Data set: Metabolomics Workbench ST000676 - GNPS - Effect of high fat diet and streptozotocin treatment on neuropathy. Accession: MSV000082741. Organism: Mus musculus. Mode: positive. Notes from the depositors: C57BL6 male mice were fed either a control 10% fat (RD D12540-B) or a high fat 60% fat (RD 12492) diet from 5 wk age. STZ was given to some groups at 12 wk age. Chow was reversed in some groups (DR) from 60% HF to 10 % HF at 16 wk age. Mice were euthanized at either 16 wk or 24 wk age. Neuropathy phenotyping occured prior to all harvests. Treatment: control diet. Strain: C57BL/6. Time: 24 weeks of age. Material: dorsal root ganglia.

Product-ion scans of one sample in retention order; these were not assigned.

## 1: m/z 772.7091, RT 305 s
"m/z","интенсивность"
"772.7144","241"
"713.4928","36"
"712.4207","24"
"600.5170","30"
"589.4823","34"
"587.5016","26"
"391.2786","25"
"382.4411","1000"
"382.3769","28"
"270.3156","116"
"184.0776","27"

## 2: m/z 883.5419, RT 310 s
"m/z","интенсивность"
"883.5323","874"
"698.5234","178"
"623.5023","1000"
"313.2740","42"

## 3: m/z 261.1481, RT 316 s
"m/z","интенсивность"
"226.1453","387"
"201.0677","61"
"201.0227","122"
"177.0747","257"
"160.0487","163"
"160.0381","190"
"159.0324","324"
"141.0081","306"
"140.0014","330"
"119.0295","187"
"99.9812","352"
"98.9769","1000"

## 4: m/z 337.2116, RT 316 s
"m/z","интенсивность"
"337.2146","688"
"279.0946","87"
"59.0632","1000"

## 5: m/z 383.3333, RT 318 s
"m/z","интенсивность"
"383.3300","1000"
"366.3777","134"
"366.3412","5"
"365.3491","7"
"365.3264","10"
"349.3363","13"
"342.3709","19"
"341.3651","10"
"339.3424","13"
"331.3565","5"
"325.3628","7"
"301.1409","231"
"299.3118","16"
"283.3229","12"
"247.2390","11"
"201.1185","5"
"157.1043","5"
"147.1177","5"
"81.0721","7"

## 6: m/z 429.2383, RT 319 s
"m/z","интенсивность"
"429.2419","1000"
"412.3550","8"
"411.3625","15"
"411.3239","8"
"383.3469","73"
"367.0453","14"
"309.0471","13"
"165.0960","10"
"165.0890","33"
"59.0677","6"

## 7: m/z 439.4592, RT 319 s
"m/z","интенсивность"
"422.4084","111"
"422.3851","222"
"421.3792","222"
"421.3574","167"
"421.2589","56"
"379.3168","369"
"379.2902","211"
"379.1483","53"
"352.3642","737"
"351.2990","203"
"340.3624","399"
"337.2131","99"
"282.3059","318"
"169.0846","211"
"168.1384","105"
"165.1698","139"
"156.1423","321"
"141.1535","96"
"140.1404","96"
"123.1270","240"
"100.1089","108"
"100.0797","54"
"88.1130","1000"
"59.0627","146"
"58.0685","216"

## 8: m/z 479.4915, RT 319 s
"m/z","интенсивность"
"479.4926","1000"
"461.2993","14"
"438.3334","69"
"438.3106","14"
"421.4096","14"
"413.2540","32"
"378.3088","28"
"293.2380","27"
"242.9610","14"
"140.1423","51"
"89.1166","191"
"89.0733","13"
"88.1130","620"
"59.0621","21"
"58.0719","20"

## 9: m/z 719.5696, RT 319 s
"m/z","интенсивность"
"719.5672","1000"
"702.5037","23"
"701.5361","61"
"661.2366","22"
"660.4982","15"
"604.5503","35"
"497.2743","101"
"441.3246","18"
"441.3106","9"
"441.2904","90"
"380.3977","48"
"380.3489","11"
"354.3916","16"
"340.3931","48"
"340.3005","92"
"339.2880","109"
"329.1430","31"
"314.2722","10"
"313.3633","15"
"312.3637","81"
"301.1373","77"
"283.2833","94"
"282.2952","14"
"282.2781","76"
"281.2705","10"
"280.2710","19"
"184.0743","241"
"86.0972","11"

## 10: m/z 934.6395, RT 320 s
"m/z","интенсивность"
"934.6412","1000"
"931.6235","11"
"899.5829","11"
"874.4961","14"
"861.5750","16"
"861.5403","23"
"843.5225","12"
"805.4907","70"
"805.4529","22"
"787.4709","21"
"749.4241","214"
"731.4154","102"
"699.5370","13"
"693.3640","124"
"675.3533","81"
"639.4214","32"
"637.2948","93"
"619.2979","45"
"583.3906","21"
"583.3444","13"
"581.2639","11"
"581.2311","60"
"563.2247","19"
"527.2997","143"
"471.2486","18"
"471.2276","31"
"415.1761","31"
"415.1592","10"

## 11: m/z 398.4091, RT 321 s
"m/z","интенсивность"
"381.4001","50"
"381.3782","85"
"380.4237","542"
"380.3458","102"
"356.3508","107"
"340.3591","1000"
"338.3739","118"
"312.3600","22"
"310.3084","36"
"282.3135","134"
"59.0627","324"

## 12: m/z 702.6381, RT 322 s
"m/z","интенсивность"
"702.6337","151"
"312.3622","1000"
"185.0760","27"
"184.0727","179"

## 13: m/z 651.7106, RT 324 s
"m/z","интенсивность"
"651.7071","107"
"312.3621","1000"

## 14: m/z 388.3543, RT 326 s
"m/z","интенсивность"
"388.3516","1000"
"371.3152","451"
"371.2309","74"
"371.2152","20"
"353.2509","10"
"353.2191","20"
"299.3039","18"
"259.1900","73"
"241.1788","61"
"147.0670","57"
"133.0870","24"
"129.0557","191"
"111.0423","71"
"101.0627","9"
"101.0575","23"
"83.0518","17"
"71.0918","10"

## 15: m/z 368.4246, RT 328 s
"m/z","интенсивность"
"368.4235","100"
"326.3418","481"
"324.3271","24"
"312.3264","31"
"308.3310","128"
"282.3153","1000"

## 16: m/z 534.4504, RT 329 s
"m/z","интенсивность"
"534.4570","1000"
"517.3752","29"
"517.3458","260"
"517.2277","29"
"516.5490","19"
"476.4429","56"
"475.3093","51"
"475.2882","77"
"461.2785","64"
"439.1353","27"
"427.0819","35"
"419.2556","26"
"419.2404","61"
"419.2186","39"
"397.0447","26"
"363.1983","37"
"363.1684","118"
"312.3616","42"
"256.2949","27"
"252.0219","27"
"251.0487","58"
"171.1347","43"
"88.1127","544"

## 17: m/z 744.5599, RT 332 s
"m/z","интенсивность"
"744.5555","1000"
"726.5937","28"
"726.5635","44"
"726.5317","35"
"685.4825","116"
"685.4255","24"
"629.5228","21"
"603.5423","50"
"603.5151","33"
"601.5233","89"
"601.4916","31"
"561.5051","98"
"449.3582","24"
"391.3407","64"
"391.3219","19"
"391.2844","207"
"390.3325","90"
"354.3711","381"
"339.2859","67"
"337.2745","19"
"326.3794","61"
"320.2913","32"
"311.2670","34"
"308.3087","44"
"308.2933","104"
"279.1586","33"
"184.0768","22"
"149.0216","63"

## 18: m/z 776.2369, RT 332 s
"m/z","интенсивность"
"776.2330","1000"
"741.5643","19"
"741.2104","93"
"741.1831","48"
"717.4423","440"
"635.4974","34"
"593.4549","358"
"591.5253","154"
"590.5278","97"
"589.5121","21"
"571.4709","39"
"519.1410","36"
"503.1092","158"
"445.1172","199"
"429.0904","268"
"415.0443","17"
"385.3834","72"
"384.3748","19"
"371.1024","360"
"355.0692","335"
"341.0184","111"
"312.3477","21"
"281.0521","120"
"266.9970","67"
"223.0607","46"
"184.0700","43"

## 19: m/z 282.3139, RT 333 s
"m/z","интенсивность"
"282.3152","1000"
"265.1760","34"
"247.2128","25"
"247.1607","17"
"240.1700","49"
"240.1285","57"
"223.1016","47"
"222.1560","16"
"208.0901","69"
"207.0941","80"
"206.0844","30"
"199.1473","30"
"198.1208","15"
"181.1045","43"
"180.9759","91"
"152.0315","391"
"151.0274","382"
"150.0241","171"
"149.0240","143"
"122.0320","29"
"94.0363","36"
"88.1071","35"
"59.0622","16"

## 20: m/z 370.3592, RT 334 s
"m/z","интенсивность"
"370.3568","1000"
"353.3456","13"
"353.3240","18"
"353.2863","6"
"352.3898","29"
"352.3589","51"
"328.3468","124"
"327.3384","17"
"326.3467","10"
"324.3571","8"
"317.3252","6"
"314.3345","35"
"310.3516","6"
"310.3329","9"
"309.3416","17"
"300.3263","5"
"284.3214","186"
"283.3173","91"
"282.3297","33"
"282.3127","22"
"173.1376","10"
"102.1309","6"
"88.1108","15"
"58.0660","6"

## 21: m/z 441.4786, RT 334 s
"m/z","интенсивность"
"441.4741","1000"
"424.4232","249"
"424.3917","62"
"424.3633","37"
"423.4489","43"
"423.3896","93"
"423.3738","50"
"383.4220","35"
"383.2990","24"
"354.3987","34"
"354.3753","230"
"340.3805","33"
"340.3562","106"
"340.2100","22"
"129.1022","27"
"102.1242","82"
"102.0945","24"
"88.1120","873"
"59.0630","83"

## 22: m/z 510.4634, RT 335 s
"m/z","интенсивность"
"510.4641","1000"
"493.4919","32"
"493.4518","8"
"493.4236","8"
"492.5093","24"
"492.4942","47"
"475.4569","47"
"469.3619","23"
"469.3278","258"
"452.4542","15"
"422.4102","15"
"398.3363","43"
"340.3480","13"
"251.1486","23"
"184.0807","19"
"184.0692","7"
"149.0232","9"
"119.0290","8"
"104.1081","15"
"59.0634","133"

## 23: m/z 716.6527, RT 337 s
"m/z","интенсивность"
"716.6524","534"
"326.3790","1000"
"184.0724","40"

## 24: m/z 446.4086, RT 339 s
"m/z","интенсивность"
"446.4031","1000"
"429.3922","87"
"429.3680","106"
"429.2343","63"
"428.4090","28"
"428.3819","105"
"411.3143","7"
"405.3191","20"
"362.3329","26"
"324.3252","49"
"282.3147","11"
"187.1261","14"
"187.1181","23"
"186.1230","34"
"185.1147","48"
"88.1144","17"
"71.0883","9"
"59.0631","90"

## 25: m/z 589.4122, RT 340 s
"m/z","интенсивность"
"589.4128","1000"
"533.3481","262"
"59.0633","101"

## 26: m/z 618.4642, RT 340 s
"m/z","интенсивность"
"618.4651","1000"
"562.4012","118"
"340.3947","11"
"88.1132","203"

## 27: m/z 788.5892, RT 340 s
"m/z","интенсивность"
"730.5377","1000"
"647.4988","37"
"603.5231","635"
"602.5206","64"
"601.5158","57"
"184.0740","194"

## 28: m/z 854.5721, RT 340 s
"m/z","интенсивность"
"854.5687","1000"
"837.5438","42"
"577.5179","282"
"184.0730","140"

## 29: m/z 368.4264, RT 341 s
"m/z","интенсивность"
"368.4217","1000"
"350.3805","12"
"326.3401","162"
"324.3509","8"
"324.3201","10"
"323.3204","9"
"312.3273","17"
"308.3271","31"
"282.3149","289"
"268.2982","10"
"199.9637","10"
"89.1161","15"
"88.1131","32"
"71.0872","12"
"70.0675","6"
"60.0474","8"
"57.0726","11"

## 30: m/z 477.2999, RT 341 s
"m/z","интенсивность"
"477.2961","1000"
"442.3304","70"
"421.2495","160"
"421.2257","233"
"420.2368","177"
"419.4002","68"
"419.3686","23"
"380.3908","22"
"365.1775","464"
"364.1898","180"
"364.1736","345"
"363.1731","21"
"309.1265","152"
"309.1099","75"
"308.1163","318"
"308.1037","58"
"307.0979","19"
"253.0439","259"
"252.0520","88"
"252.0404","34"
"251.0558","102"
"251.0457","106"
"123.0482","37"
"88.1136","21"
"86.0686","31"
"59.0613","110"
